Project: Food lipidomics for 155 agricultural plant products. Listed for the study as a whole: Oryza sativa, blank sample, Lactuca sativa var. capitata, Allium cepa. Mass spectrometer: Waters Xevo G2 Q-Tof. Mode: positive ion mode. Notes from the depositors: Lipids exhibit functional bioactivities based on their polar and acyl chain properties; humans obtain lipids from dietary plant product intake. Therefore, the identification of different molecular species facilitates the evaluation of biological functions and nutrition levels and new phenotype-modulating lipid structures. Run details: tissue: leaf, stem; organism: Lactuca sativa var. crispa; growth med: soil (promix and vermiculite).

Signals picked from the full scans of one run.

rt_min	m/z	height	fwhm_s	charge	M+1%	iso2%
6.13	576.505	5.4e2	20	-	-	-
6.13	799.663	5.3e2	12	-	-	-
6.13	847.733	4.3e2	20	-	-	-
6.13	508.479	4.3e2	19	-	-	-
6.13	850.659	3.2e2	14	-	-	-
6.16	1030.783	1.3e3	12	-	-	-
6.16	797.658	1.1e3	8	-	-	-
6.16	593.287	7.4e2	13	-	-	-
6.19	165.127	1.3e3	15	-	-	-
6.19	897.673	1.2e3	15	-	-	-
6.19	792.555	4.4e2	18	-	-	-
6.23	894.555	1.2e3	9	-	-	-
6.23	882.703	1.2e3	9	-	-	-
6.23	873.718	1.1e3	15	-	-	-
6.23	875.682	4.4e2	6	-	-	-
6.23	392.287	4.2e2	40	-	-	-
6.23	808.531	4.1e2	12	-	-	-
6.26	896.733	9.8e2	14	-	-	-
6.26	426.311	4.0e2	15	-	-	-
6.26	929.627	3.8e2	17	-	-	-
6.26	840.643	3.6e2	18	-	-	-
6.29	712.487	1.6e3	21	-	-	-
6.29	897.722	9.1e2	17	-	-	-
6.29	575.508	8.1e2	10	-	-	-
6.29	1076.825	7.3e2	7	-	-	-
6.29	409.385	6.5e2	18	-	-	-
6.29	697.471	5.7e2	13	-	-	-
6.29	573.487	4.1e2	26	-	-	-
6.29	536.448	3.9e2	9	-	-	-
6.31	785.579	3.6e2	13	-	-	-
6.31	129.102	3.2e2	17	-	-	-
6.33	425.801	1.4e3	9	2	47	-
6.33	830.663	1.1e3	8	1	49	-
6.33	875.581	8.5e2	5	-	-	-
6.33	646.609	7.7e2	9	-	-	-
6.33	170.129	6.4e2	16	-	-	-
6.33	713.508	6.3e2	5	-	-	-
6.33	551.412	6.2e2	18	-	-	-
6.33	629.581	5.4e2	11	-	-	-
6.33	710.484	5.0e2	13	-	-	-
6.33	413.800	4.8e2	10	-	-	-
6.33	780.040	4.8e2	14	-	-	-
6.33	414.291	4.1e2	6	-	-	-
6.33	673.475	3.7e2	19	-	-	-
6.34	1031.772	8.5e2	13	-	-	-
6.34	896.563	4.1e2	10	-	-	-
6.36	682.671	1.3e3	4	1	65	-
6.36	784.568	1.2e3	8	-	-	-
6.36	895.547	1.1e3	6	-	-	-
6.36	747.609	8.2e2	4	-	-	-
6.36	727.565	6.4e2	4	-	-	-
6.36	757.559	6.1e2	33	-	-	-
6.36	871.422	6.0e2	4	-	-	-
6.36	577.535	4.5e2	10	-	-	-
6.36	915.560	4.2e2	18	-	-	-
6.36	908.732	3.5e2	7	-	-	-
6.38	391.283	1.5e3	30	-	-	-
6.38	782.644	1.5e3	8	-	-	-
6.38	798.635	1.4e3	5	-	-	-
6.38	662.638	1.0e3	9	-	-	-
6.38	1172.872	6.7e2	5	-	-	-
6.38	169.133	4.3e2	28	-	-	-
6.38	461.371	4.1e2	15	-	-	-
6.38	1062.817	3.8e2	9	-	-	-
6.38	787.610	3.6e2	9	-	-	-
6.38	171.148	3.5e2	8	-	-	-
6.38	118.088	3.3e2	6	-	-	-
6.40	1030.750	1.5e3	7	-	-	-
6.40	1460.945	1.1e3	10	-	-	-
6.40	1056.799	9.6e2	8	-	-	-
6.40	1057.824	8.0e2	9	1	42	-
6.40	661.628	6.8e2	8	-	-	-
6.40	783.573	4.6e2	10	-	-	-
6.40	780.055	3.8e2	12	-	-	-
6.40	779.525	3.6e2	9	-	-	-
6.42	756.548	1.1e3	26	1	45	-
6.42	594.543	9.3e2	5	-	-	-
6.42	1461.967	9.1e2	8	-	-	-
6.42	190.961	6.0e2	21	-	-	-
6.42	870.582	4.7e2	7	-	-	-
6.42	808.544	3.6e2	5	-	-	-
6.44	535.434	1.2e3	11	-	-	-
6.44	581.473	9.6e2	9	-	-	-
6.44	691.498	7.8e2	11	-	-	-
6.44	724.676	4.4e2	6	-	-	-
6.44	928.749	4.4e2	11	-	-	-
6.44	461.379	4.2e2	11	-	-	-
6.44	491.479	3.8e2	7	-	-	-
6.45	894.556	1.2e3	10	-	-	-
6.45	409.378	8.8e2	10	-	-	-
6.45	946.756	7.8e2	10	-	-	-
6.45	597.431	4.8e2	13	-	-	-
6.45	850.589	4.4e2	13	-	-	-
6.45	577.505	3.2e2	13	-	-	-
6.47	907.528	1.6e3	7	-	-	-
6.47	792.560	1.5e3	4	-	-	-
6.47	760.575	1.3e3	6	-	-	-
6.47	842.661	1.2e3	9	-	-	-
6.47	1052.839	1.2e3	8	-	-	-
6.47	780.541	1.1e3	10	-	-	-
6.47	553.553	1.1e3	8	-	-	-
6.47	759.562	1.0e3	18	-	-	-
6.47	783.559	8.9e2	10	-	-	-
6.47	785.584	6.5e2	9	-	-	-
6.47	885.563	5.8e2	9	-	-	-
6.47	1462.003	5.1e2	9	-	-	-
6.47	806.532	3.4e2	8	-	-	-
6.49	780.629	1.4e3	12	1	60	-
6.49	581.443	1.2e3	6	-	-	-
6.49	716.516	7.9e2	11	-	-	-
6.49	1461.934	7.1e2	9	1	45	-
6.49	713.467	6.5e2	6	-	-	-
6.49	748.595	5.0e2	6	-	-	-
6.51	429.371	3.9e2	10	-	-	-
6.51	1056.773	3.3e2	5	-	-	-
6.53	859.710	1.6e3	6	-	-	-
6.53	413.802	1.0e3	17	-	-	-
6.53	688.492	7.0e2	8	-	-	-
6.53	917.569	6.1e2	5	-	-	-
6.54	720.641	1.4e3	6	-	-	-
6.54	749.614	1.2e3	9	-	-	-
6.54	190.958	7.3e2	36	-	-	-
6.54	617.547	6.2e2	5	-	-	-
6.54	1460.901	3.7e2	5	-	-	-
6.55	905.751	7.6e2	8	-	-	-
6.55	892.784	4.7e2	4	-	-	-
6.55	392.285	4.6e2	7	-	-	-
6.55	425.803	4.6e2	6	-	-	-
6.55	1055.767	3.6e2	4	-	-	-
6.55	652.641	3.3e2	6	-	-	-
6.55	524.541	3.3e2	4	-	-	-
6.55	676.630	3.2e2	6	-	-	-
6.56	507.511	9.8e2	3	-	-	-
6.56	721.657	5.6e2	5	-	-	-
6.56	840.758	4.6e2	4	-	-	-
6.56	414.302	4.5e2	5	-	-	-
6.56	565.566	3.4e2	4	-	-	-
6.56	631.556	3.2e2	4	-	-	-
6.57	695.646	1.6e3	4	-	-	-
6.57	626.607	1.6e3	12	1	35	-
6.57	591.573	9.1e2	8	1	48	54
6.57	740.682	4.9e2	5	-	-	-
6.57	697.483	3.5e2	5	-	-	-
6.57	279.164	3.2e2	8	-	-	-
6.58	149.024	7.2e2	90	-	-	-
6.58	651.563	6.1e2	4	-	-	-
6.59	547.504	9.4e2	5	-	-	-
6.59	1460.956	5.8e2	7	-	-	-
6.60	149.931	1.1e3	45	-	-	-
6.60	759.577	7.9e2	4	-	-	-
6.60	391.291	7.6e2	4	-	-	-
6.60	610.568	7.0e2	3	-	-	-
6.60	896.706	6.7e2	6	-	-	-
6.60	885.677	5.5e2	6	-	-	-
6.60	575.563	5.1e2	5	-	-	-
6.61	1032.799	9.2e2	5	1	62	-
6.61	697.670	8.0e2	3	-	-	-
6.61	1464.992	7.6e2	6	-	-	-
6.61	844.609	7.1e2	10	-	-	-
6.61	591.556	6.7e2	5	-	-	-
6.61	409.376	4.1e2	4	-	-	-
6.61	535.424	1.6e3	4	1	53	-
6.61	1076.830	1.5e3	6	1	63	-
6.61	783.640	1.0e3	10	-	-	-
6.61	697.466	5.3e2	2	-	-	-
6.61	567.439	4.6e2	3	-	-	-
6.61	584.560	3.6e2	5	-	-	-
6.62	885.712	1.3e3	14	1	61	-
6.62	544.540	8.8e2	7	1	47	-
6.62	582.480	5.4e2	3	-	-	-
6.62	781.544	5.0e2	4	-	-	-
6.62	823.673	4.1e2	4	-	-	-
6.63	885.727	1.3e3	3	1	60	-
6.63	756.557	1.1e3	6	-	-	-
6.63	397.384	1.1e3	4	1	33	-
6.63	544.547	1.0e3	7	1	36	-
6.63	1446.956	5.8e2	5	-	-	-
6.63	881.630	4.5e2	5	-	-	-
6.63	880.634	4.0e2	6	-	-	-
6.63	718.540	3.3e2	3	-	-	-
6.64	281.247	1.6e3	4	-	-	-
6.64	648.627	1.6e3	6	1	52	-
6.64	664.649	1.4e3	5	1	46	-
6.64	631.597	1.3e3	7	-	-	-
6.64	865.682	6.5e2	5	-	-	-
6.64	190.957	6.3e2	5	-	-	-
6.64	619.560	6.2e2	7	-	-	-
6.64	555.450	5.8e2	3	-	-	-
6.64	781.560	5.4e2	6	-	-	-
6.64	475.425	4.1e2	4	-	-	-
6.64	845.617	4.0e2	10	-	-	-
6.64	908.530	4.0e2	9	-	-	-
6.64	783.555	3.3e2	3	-	-	-
6.66	650.637	1.1e3	6	-	-	-
6.66	716.519	7.6e2	6	-	-	-
6.66	413.794	6.5e2	6	2	32	-
6.66	595.490	3.3e2	6	-	-	-
6.67	391.277	1.4e3	7	-	-	-
6.67	263.238	6.5e2	6	-	-	-
6.67	692.650	4.9e2	8	-	-	-
6.67	608.590	4.4e2	3	-	-	-
6.68	537.504	9.5e2	5	-	-	-
6.68	756.546	8.0e2	4	-	-	-
6.68	636.624	5.2e2	6	-	-	-
6.68	850.581	3.7e2	5	-	-	-
6.69	713.503	8.3e2	5	-	-	-
6.69	650.652	7.4e2	2	-	-	-
6.69	575.505	7.2e2	5	-	-	-
6.69	947.792	6.0e2	5	-	-	-
6.69	169.130	5.6e2	4	-	-	-
6.69	1445.953	5.2e2	6	-	-	-
6.69	594.576	5.2e2	12	-	-	-
6.69	681.596	4.3e2	2	-	-	-
6.69	779.529	3.5e2	5	-	-	-
6.69	891.708	3.5e2	5	-	-	-
6.69	595.477	3.5e2	4	-	-	-
6.70	717.644	7.6e2	5	-	-	-
6.70	1028.817	4.3e2	2	-	-	-
6.70	710.466	3.5e2	1	-	-	-
6.70	894.538	1.0e3	7	-	-	-
6.70	786.595	8.9e2	3	-	-	-
6.70	715.503	8.0e2	9	-	-	-
6.70	929.619	7.4e2	3	-	-	-
6.70	784.555	5.8e2	6	-	-	-
6.70	603.569	5.1e2	7	1	55	-
6.70	563.533	3.6e2	2	-	-	-
6.70	718.663	3.5e2	4	-	-	-
6.71	147.932	1.0e3	38	-	-	-
6.71	1461.942	6.3e2	4	-	-	-
6.71	663.641	5.0e2	2	-	-	-
6.71	806.540	4.3e2	5	-	-	-
6.71	717.658	4.3e2	3	-	-	-
6.71	190.959	7.2e2	2	-	-	-
6.71	765.593	4.1e2	4	-	-	-
6.71	583.564	3.9e2	3	-	-	-
6.71	1025.782	3.6e2	2	-	-	-
6.71	334.267	3.6e2	4	-	-	-
6.71	887.785	3.5e2	3	-	-	-
6.71	824.658	3.5e2	1	-	-	-
6.71	338.340	3.4e2	6	-	-	-
6.72	1026.817	1.5e3	2	1	96	-
6.72	553.537	1.1e3	7	1	26	-
6.72	581.595	1.1e3	2	-	-	-
6.72	908.519	9.0e2	3	-	-	-
6.72	695.457	5.2e2	2	-	-	-
6.72	429.376	4.4e2	3	-	-	-
6.72	1024.805	4.2e2	2	-	-	-
6.72	912.759	4.2e2	6	-	-	-
6.72	583.579	4.1e2	6	-	-	-
6.72	712.469	8.5e2	3	-	-	-
6.72	869.660	7.0e2	1	-	-	-
6.72	765.620	6.9e2	4	1	67	-
6.72	895.558	4.8e2	3	-	-	-
6.72	778.530	4.8e2	3	-	-	-
6.72	1445.975	4.0e2	2	-	-	-
6.72	661.618	3.7e2	2	-	-	-
6.72	118.088	3.4e2	5	-	-	-
6.72	721.656	7.3e2	3	-	-	-
6.72	425.798	5.1e2	2	-	-	-
6.73	850.611	1.6e3	4	1	54	29
6.73	758.562	1.6e3	15	-	-	-
6.73	581.581	1.2e3	5	-	-	-
6.73	391.284	1.0e3	2	-	-	-
6.73	907.517	6.4e2	2	-	-	-
6.73	1445.899	5.6e2	3	-	-	-
6.73	698.638	5.0e2	4	-	-	-
6.73	781.551	4.4e2	2	-	-	-
6.73	888.768	4.2e2	6	-	-	-
6.73	697.458	3.7e2	2	-	-	-
6.73	650.623	3.6e2	2	-	-	-
6.73	719.451	3.4e2	2	-	-	-
6.73	843.664	8.1e2	2	-	-	-
6.73	603.559	6.2e2	3	-	-	-
6.73	1445.930	5.2e2	2	1	70	-
6.73	1058.812	3.7e2	1	-	-	-
6.74	553.543	9.4e2	2	-	-	-
6.74	782.543	7.5e2	3	-	-	-
6.74	717.528	3.8e2	2	-	-	-
6.74	749.617	1.2e3	3	-	-	-
6.74	947.766	9.4e2	5	1	62	-
6.74	844.592	7.1e2	5	-	-	-
6.74	874.724	6.4e2	2	-	-	-
6.74	554.440	6.2e2	6	-	-	-
6.74	621.610	6.1e2	2	-	-	-
6.74	673.479	5.9e2	2	-	-	-
6.74	582.580	5.9e2	6	-	-	-
6.74	552.449	4.8e2	4	-	-	-
6.74	756.521	3.4e2	2	-	-	-
6.75	188.961	8.0e2	6	-	-	-
6.75	582.592	5.5e2	5	-	-	-
6.75	885.547	4.2e2	2	-	-	-
6.75	279.158	3.9e2	7	-	-	-
6.75	111.092	3.3e2	6	-	-	-
6.75	756.562	9.8e2	2	-	-	-
6.75	581.563	8.9e2	2	-	-	-
6.75	593.556	4.0e2	2	-	-	-
6.75	912.740	3.3e2	3	-	-	-
6.76	720.650	1.2e3	4	-	-	-
6.76	894.542	1.2e3	12	-	-	-
6.76	190.957	9.5e2	2	-	-	-
6.76	1026.820	8.2e2	1	-	-	-
6.76	844.683	4.0e2	5	-	-	-
6.76	909.535	3.5e2	9	-	-	-
6.76	1463.979	1.5e3	3	-	-	-
6.76	851.595	8.0e2	1	-	-	-
6.76	874.710	7.0e2	3	-	-	-
6.76	907.520	5.4e2	4	-	-	-
6.76	868.661	4.7e2	1	-	-	-
6.76	717.653	3.8e2	2	-	-	-
6.76	767.627	3.5e2	3	-	-	-
6.76	842.672	3.3e2	4	-	-	-
6.77	391.278	9.7e2	3	-	-	-
6.77	888.714	7.8e2	2	-	-	-
6.77	595.490	6.8e2	1	-	-	-
6.77	1059.825	3.8e2	2	-	-	-
6.77	241.196	3.4e2	4	-	-	-
6.77	425.798	3.2e2	3	-	-	-
6.77	712.506	7.4e2	5	-	-	-
6.77	759.543	7.3e2	1	-	-	-
6.77	784.572	6.6e2	4	-	-	-
6.77	149.025	6.3e2	18	-	-	-
6.77	721.642	5.8e2	3	-	-	-
6.77	1460.952	5.3e2	4	-	-	-
6.77	870.592	3.9e2	1	-	-	-
6.77	896.713	3.9e2	2	-	-	-
6.77	566.563	3.4e2	3	-	-	-
6.77	581.470	8.0e2	4	-	-	-
6.77	279.163	3.3e2	4	-	-	-
6.77	912.768	3.3e2	7	-	-	-
6.78	170.127	9.8e2	3	-	-	-
6.78	575.502	6.5e2	7	-	-	-
6.78	429.371	5.4e2	4	-	-	-
6.78	565.550	5.3e2	3	-	-	-
6.78	710.473	4.8e2	4	-	-	-
6.78	190.961	4.5e2	1	-	-	-
6.78	709.648	7.4e2	2	-	-	-
6.78	708.632	6.9e2	2	-	-	-
6.78	1446.970	3.4e2	2	-	-	-
6.78	809.556	3.2e2	3	-	-	-
6.79	759.569	1.1e3	2	1	44	-
6.79	855.511	9.0e2	2	-	-	-
6.79	884.694	8.5e2	3	-	-	-
6.79	532.404	8.5e2	4	-	-	-
6.79	594.468	5.7e2	4	-	-	-
6.79	846.680	3.9e2	3	-	-	-
6.79	682.611	3.9e2	2	-	-	-
6.79	873.583	1.5e3	6	-	-	-
6.79	580.464	1.4e3	4	-	-	-
6.79	873.722	1.2e3	4	-	-	-
6.79	863.695	6.2e2	4	1	36	-
6.79	689.492	5.2e2	5	-	-	-
6.79	554.429	4.7e2	2	-	-	-
6.79	842.641	4.0e2	1	-	-	-
6.79	544.544	3.6e2	2	-	-	-
6.80	581.458	7.5e2	3	-	-	-
6.80	593.463	7.3e2	2	-	-	-
6.80	868.671	7.0e2	5	-	-	-
6.80	757.569	4.8e2	4	-	-	-
6.80	1445.968	4.7e2	7	-	-	-
6.80	582.600	3.2e2	3	-	-	-
6.80	848.572	3.2e2	3	-	-	-
6.80	886.725	7.3e2	3	-	-	-
6.80	688.496	7.2e2	4	-	-	-
6.80	566.555	7.2e2	5	-	-	-
6.80	781.555	5.1e2	3	-	-	-
6.80	720.634	5.1e2	2	-	-	-
6.80	1447.941	4.7e2	4	-	-	-
6.80	1057.830	4.2e2	3	-	-	-
6.81	884.714	9.3e2	8	-	-	-
6.81	708.645	6.8e2	5	-	-	-
6.81	895.536	4.9e2	3	-	-	-
6.81	623.599	4.0e2	2	-	-	-
6.82	1057.792	8.1e2	6	1	85	-
6.82	695.456	5.0e2	3	-	-	-
6.82	425.804	3.6e2	3	-	-	-
6.82	714.508	1.6e3	12	1	37	-
6.82	750.621	1.1e3	6	-	-	-
6.82	900.733	5.6e2	4	-	-	-
6.82	691.498	5.4e2	3	-	-	-
6.82	869.666	4.7e2	3	-	-	-
6.82	760.585	4.4e2	3	-	-	-
6.82	167.034	4.0e2	3	-	-	-
6.82	551.424	3.5e2	2	-	-	-
6.83	536.433	1.6e3	5	-	-	-
6.83	1054.838	1.3e3	4	1	34	-
6.83	857.518	8.8e2	3	-	-	-
6.83	595.475	7.3e2	3	-	-	-
6.83	147.930	7.1e2	2	-	-	-
6.83	874.730	6.8e2	3	-	-	-
6.83	740.700	6.3e2	2	-	-	-
6.83	657.619	5.8e2	10	-	-	-
6.83	705.601	3.5e2	3	-	-	-
6.83	887.559	3.2e2	1	-	-	-
6.83	756.557	1.0e3	7	-	-	-
6.83	170.130	9.5e2	16	-	-	-
6.83	782.563	8.7e2	7	-	-	-
6.83	190.957	8.5e2	3	-	-	-
6.83	675.642	5.0e2	3	-	-	-
6.83	766.655	4.6e2	6	-	-	-
6.83	554.446	4.3e2	4	-	-	-
